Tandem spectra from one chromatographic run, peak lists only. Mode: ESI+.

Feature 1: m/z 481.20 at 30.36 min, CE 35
  277.07 <6>
  284.14 <3>
  319.15 <100>

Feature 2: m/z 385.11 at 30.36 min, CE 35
  145.91 <7>
  146.94 <7>
  222.93 <53>
  223.96 <100>
  266.00 <6>
  290.12 <4>
  309.15 <2>
  332.04 <5>
  350.06 <3>
  353.12 <7>
  368.12 <16>

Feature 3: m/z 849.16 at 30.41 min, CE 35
  278.16 <38>
  367.29 <54>
  372.20 <22>
  384.21 <25>
  385.50 <21>
  423.97 <31>
  500.06 <74>
  501.41 <21>
  559.88 <63>
  574.09 <38>
  607.10 <36>
  616.68 <55>
  618.26 <21>
  622.46 <24>
  636.44 <46>
  637.41 <37>
  650.47 <46>
  665.27 <23>
  702.32 <35>
  713.35 <35>
  716.84 <54>
  718.07 <94>
  721.28 <28>
  733.46 <25>
  737.34 <27>
  752.41 <29>
  753.57 <55>
  759.21 <29>
  761.40 <22>
  786.27 <29>
  801.17 <32>
  805.02 <54>
  817.09 <24>
  826.54 <87>
  830.11 <31>
  831.11 <100>

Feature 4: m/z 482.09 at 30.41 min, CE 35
  277.13 <6>
  319.16 <100>
  320.13 <44>

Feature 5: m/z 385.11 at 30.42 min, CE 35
  146.04 <6>
  147.02 <6>
  222.94 <51>
  223.98 <100>
  266.06 <3>
  290.05 <2>
  332.16 <3>
  350.18 <3>
  353.15 <8>
  368.09 <13>

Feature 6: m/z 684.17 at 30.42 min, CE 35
  260.11 <42>
  277.03 <17>
  339.35 <19>
  385.08 <60>
  404.07 <21>
  438.32 <22>
  464.99 <41>
  469.24 <18>
  472.44 <23>
  474.47 <23>
  483.46 <17>
  488.04 <30>
  492.03 <20>
  497.37 <23>
  501.55 <30>
  503.40 <18>
  522.16 <40>
  538.73 <21>
  553.83 <86>
  564.42 <17>
  588.10 <17>
  593.42 <40>
  595.49 <27>
  602.50 <28>
  603.29 <17>
  604.53 <28>
  618.47 <33>
  620.06 <37>
  623.52 <25>
  642.84 <21>
  648.38 <40>
  653.06 <56>
  656.83 <28>
  665.27 <53>
  666.45 <100>
  674.89 <83>

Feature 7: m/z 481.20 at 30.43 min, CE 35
  277.15 <5>
  284.21 <3>
  319.12 <100>

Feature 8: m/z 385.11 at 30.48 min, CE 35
  145.93 <8>
  223.04 <100>
  289.09 <2>
  352.05 <5>
  367.04 <9>

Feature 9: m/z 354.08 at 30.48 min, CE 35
  129.90 <3>
  176.90 <4>
  178.91 <4>
  209.85 <12>
  224.97 <9>
  225.94 <7>
  226.92 <100>
  280.95 <10>
  338.12 <3>

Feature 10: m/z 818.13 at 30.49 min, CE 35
  274.30 <22>
  280.22 <28>
  287.98 <26>
  339.12 <25>
  354.19 <27>
  355.01 <24>
  358.63 <29>
  401.88 <25>
  487.26 <23>
  535.17 <36>
  537.17 <29>
  540.30 <24>
  562.92 <23>
  573.73 <91>
  574.51 <58>
  591.98 <37>
  603.59 <22>
  622.97 <99>
  641.54 <22>
  648.31 <26>
  659.00 <92>
  663.86 <74>
  679.18 <31>
  686.01 <43>
  690.85 <21>
  720.66 <23>
  727.37 <24>
  745.92 <60>
  765.42 <32>
  774.25 <22>
  775.10 <54>
  781.87 <37>
  786.91 <31>
  800.52 <41>
  805.32 <27>
  807.13 <100>

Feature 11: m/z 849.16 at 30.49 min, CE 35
  261.07 <23>
  316.23 <24>
  344.00 <26>
  360.20 <27>
  382.32 <26>
  385.36 <23>
  389.15 <32>
  402.56 <24>
  439.53 <39>
  496.26 <46>
  498.05 <28>
  515.99 <49>
  521.19 <22>
  564.33 <32>
  591.37 <72>
  616.66 <43>
  644.51 <73>
  646.53 <27>
  655.36 <56>
  668.24 <35>
  675.35 <41>
  682.27 <51>
  687.06 <26>
  697.62 <33>
  716.49 <46>
  731.43 <43>
  747.96 <100>
  750.43 <41>
  774.13 <58>
  775.37 <24>
  782.41 <74>
  808.03 <24>
  812.47 <57>
  822.34 <85>
  830.53 <49>
  831.80 <23>

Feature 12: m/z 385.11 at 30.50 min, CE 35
  146.01 <8>
  146.94 <6>
  222.96 <66>
  224.05 <100>
  247.14 <2>
  248.09 <3>
  265.96 <2>
  271.08 <2>
  290.07 <5>
  332.04 <2>
  350.03 <3>
  353.14 <9>
  368.09 <14>
  369.04 <3>
  370.12 <2>
  376.99 <3>

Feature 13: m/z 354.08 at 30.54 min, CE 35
  129.98 <3>
  176.96 <7>
  207.93 <12>
  224.93 <100>
  278.99 <10>

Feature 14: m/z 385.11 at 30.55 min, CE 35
  146.00 <8>
  222.96 <100>
  247.03 <2>
  265.02 <3>
  289.03 <3>
  331.10 <3>
  352.22 <2>
  366.91 <10>

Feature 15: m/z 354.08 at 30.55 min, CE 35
  129.90 <3>
  176.91 <4>
  179.03 <4>
  209.76 <14>
  224.99 <14>
  226.11 <16>
  226.96 <100>
  281.05 <11>
  337.94 <3>

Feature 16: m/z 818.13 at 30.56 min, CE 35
  260.72 <10>
  309.63 <11>
  355.35 <30>
  416.49 <12>
  446.93 <24>
  517.33 <10>
  523.97 <13>
  574.20 <15>
  587.41 <12>
  589.10 <8>
  593.23 <16>
  600.32 <12>
  603.38 <43>
  608.70 <8>
  622.82 <30>
  623.43 <11>
  632.01 <39>
  657.18 <8>
  664.33 <62>
  687.98 <8>
  689.48 <19>
  703.78 <39>
  714.07 <13>
  723.22 <72>
  737.50 <8>
  744.05 <27>
  755.25 <14>
  755.87 <8>
  761.42 <14>
  765.76 <12>
  769.47 <24>
  778.67 <26>
  786.49 <16>
  795.32 <14>
  800.52 <100>
  809.85 <9>

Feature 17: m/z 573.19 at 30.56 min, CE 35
  244.17 <23>
  245.14 <100>
  282.24 <11>
  310.99 <9>
  328.24 <21>
  329.03 <26>
  340.94 <14>
  345.25 <7>
  346.03 <12>
  357.59 <9>
  367.15 <10>
  399.37 <9>
  411.12 <14>
  416.33 <8>
  426.05 <12>
  440.11 <26>
  441.52 <18>
  442.61 <11>
  456.84 <11>
  458.03 <15>
  467.16 <7>
  480.47 <25>
  484.49 <13>
  494.30 <11>
  519.90 <11>
  529.50 <14>
  535.89 <13>
  537.41 <10>
  546.29 <7>
  549.38 <8>
  554.54 <29>
  555.31 <56>
  556.36 <8>
  560.44 <8>
  563.43 <11>
  564.45 <20>

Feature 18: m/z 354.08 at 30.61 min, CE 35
  129.94 <3>
  177.01 <7>
  207.93 <13>
  224.91 <100>
  278.96 <9>

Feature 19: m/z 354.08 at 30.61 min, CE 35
  129.95 <3>
  130.98 <2>
  177.02 <6>
  177.96 <7>
  207.91 <8>
  208.96 <10>
  224.96 <61>
  225.92 <100>
  279.18 <3>
  280.11 <12>
  337.08 <3>

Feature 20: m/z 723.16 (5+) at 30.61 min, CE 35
  656.25 <7>
  681.96 <38>
  685.54 <16>
  699.59 <2>
  701.82 <7>
  705.41 <26>
  774.86 <4>
  820.02 <3>
  824.45 <5>
  852.23 <6>
  856.70 <100>
  881.36 <4>

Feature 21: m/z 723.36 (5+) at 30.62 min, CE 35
  656.33 <9>
  682.01 <30>
  685.60 <15>
  701.85 <4>
  705.48 <21>
  774.97 <6>
  824.52 <6>
  852.48 <4>
  856.80 <100>
  881.53 <2>

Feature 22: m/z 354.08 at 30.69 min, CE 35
  129.96 <3>
  177.00 <7>
  207.82 <11>
  224.93 <100>
  279.02 <10>
  335.93 <2>

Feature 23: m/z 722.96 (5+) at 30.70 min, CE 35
  650.81 <2>
  656.32 <9>
  682.01 <33>
  685.64 <18>
  700.08 <2>
  701.86 <4>
  705.42 <28>
  775.33 <5>
  824.42 <4>
  852.44 <6>
  856.81 <100>
  857.73 <3>
  881.45 <2>

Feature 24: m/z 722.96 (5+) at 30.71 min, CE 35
  656.20 <11>
  681.99 <33>
  685.52 <20>
  699.98 <3>
  701.80 <5>
  705.43 <24>
  775.08 <5>
  819.83 <2>
  824.49 <7>
  852.16 <8>
  856.74 <100>
  857.92 <2>
  881.63 <2>

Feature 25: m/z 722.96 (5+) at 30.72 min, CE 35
  656.29 <9>
  659.88 <2>
  682.11 <37>
  685.09 <2>
  685.70 <19>
  700.04 <3>
  702.01 <4>
  705.51 <27>
  775.08 <5>
  820.01 <3>
  824.87 <3>
  852.11 <5>
  852.83 <3>
  856.85 <100>
  881.69 <3>

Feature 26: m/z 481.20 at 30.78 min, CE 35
  277.19 <5>
  284.13 <3>
  319.16 <100>

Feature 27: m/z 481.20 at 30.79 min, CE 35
  277.13 <5>
  278.21 <4>
  285.16 <2>
  319.13 <100>
  320.15 <80>

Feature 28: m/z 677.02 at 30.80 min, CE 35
  188.93 <9>
  240.71 <8>
  309.00 <15>
  352.17 <10>
  373.69 <10>
  396.24 <10>
  397.05 <25>
  451.33 <8>
  464.93 <9>
  469.43 <11>
  471.03 <38>
  473.42 <8>
  474.38 <8>
  488.03 <45>
  492.21 <8>
  504.45 <11>
  514.82 <24>
  526.19 <24>
  529.63 <11>
  544.23 <100>
  567.11 <18>
  572.28 <15>
  583.18 <12>
  584.24 <21>
  594.64 <9>
  601.16 <99>
  602.15 <18>
  603.18 <16>
  610.62 <10>
  612.13 <19>
  615.04 <8>
  632.51 <9>
  640.23 <10>
  644.59 <47>
  658.31 <35>
  659.34 <26>

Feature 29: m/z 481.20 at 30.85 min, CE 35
  277.18 <6>
  284.11 <3>
  319.14 <100>

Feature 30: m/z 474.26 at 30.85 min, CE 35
  147.93 <2>
  228.07 <14>
  247.05 <12>
  282.14 <4>
  299.14 <20>
  317.99 <6>
  327.04 <100>
  456.33 <9>

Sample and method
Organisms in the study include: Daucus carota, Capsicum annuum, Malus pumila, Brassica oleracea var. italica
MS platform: LTQ-FT (Thermo Fisher Scientific)
This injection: tissue: stalk and floret; isolate: KDRI2022_SE62_KP002; organism: Brassica oleracea var. italica
Study: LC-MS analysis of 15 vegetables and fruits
